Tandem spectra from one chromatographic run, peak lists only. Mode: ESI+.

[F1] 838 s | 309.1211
strong (> 20 %): [281.1221 299.1021]
weak (≤ 20 %): [261.0681 282.0660 300.0880]

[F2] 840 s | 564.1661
strong (> 20 %): [245.0791 284.0571 302.0791 399.1441 518.1611 519.1780 536.1401 546.1810]
weak (≤ 20 %): [235.1351 256.1060 274.0951 303.1011 320.0471 400.1031 417.0910 537.1661 545.2161 547.1490]

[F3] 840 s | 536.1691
strong (> 20 %): [371.0231 417.0751 518.2070 519.1440 520.1451]
weak (≤ 20 %): [235.0531 245.0671 345.1481 372.1000 389.0571 418.0881 447.0701 473.2061 490.0150]

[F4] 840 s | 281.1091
strong (> 20 %): [235.1581]
weak (≤ 20 %): [166.0471 236.0260 263.0651]

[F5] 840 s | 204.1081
strong (> 20 %): [148.0741 158.1260 160.1261 162.0731 176.0790 177.1400 186.1451]
weak (≤ 20 %): [134.0451 135.0161 143.0521 144.1871 145.1250 149.0131 159.0161 161.1070 163.0140 175.0381 187.0971]

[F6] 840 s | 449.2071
strong (> 20 %): [171.0771 279.1480 318.1311]
weak (≤ 20 %): [143.0751 280.0831 290.1581 319.1311 336.1481 403.2260 431.2401 432.1501]

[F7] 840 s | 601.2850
strong (> 20 %): [573.2521 574.2690]
weak (≤ 20 %): [318.0921 403.2431 431.1991 488.1870 489.1951 556.3030 583.2551 584.3561]

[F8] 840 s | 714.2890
strong (> 20 %): [436.1380 544.3201 601.3130 686.3260 687.2661 696.2930 697.3071]
weak (≤ 20 %): [431.2570 432.2211 516.2921 527.1270 583.2241 612.2840 669.2170 670.4261 671.4241 685.1121 695.1611]

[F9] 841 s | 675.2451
strong (> 20 %): [517.3201 543.0931 562.0901 601.4310 629.1770 630.1940 639.2311 646.1850 647.6041 648.2480 656.2711 657.2181 658.1910 666.3021]
weak (≤ 20 %): [352.9550 595.5511 627.9271 632.1860]

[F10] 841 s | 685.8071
strong (> 20 %): [655.3640 677.2590]
weak (≤ 20 %): [315.3780 372.2271 404.2720 482.1940 492.2960 514.2100 520.2311 536.2520 544.6981 564.4070 573.8450 602.6080 613.3520 632.7280 654.1340 670.0161]

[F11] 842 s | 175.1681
strong (> 20 %): [81.1141 105.0521 119.0801 133.1511 147.1551]
weak (≤ 20 %): [95.0970 107.0670 134.1221]

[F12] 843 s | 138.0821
strong (> 20 %): [92.1081 94.1291]
weak (≤ 20 %): [95.9961 110.0670 120.0601]

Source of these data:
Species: Trichophyton erinacei
Mass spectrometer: Orbitrap Fusion
Material: culture broth extract
Strain: IMI 101051
Extract: HP-20 resin, acetone eluate
Medium: Sabouraud dextrose broth
Title: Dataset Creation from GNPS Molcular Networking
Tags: Hedgehog, Trichophyton, Benzylpenicillin
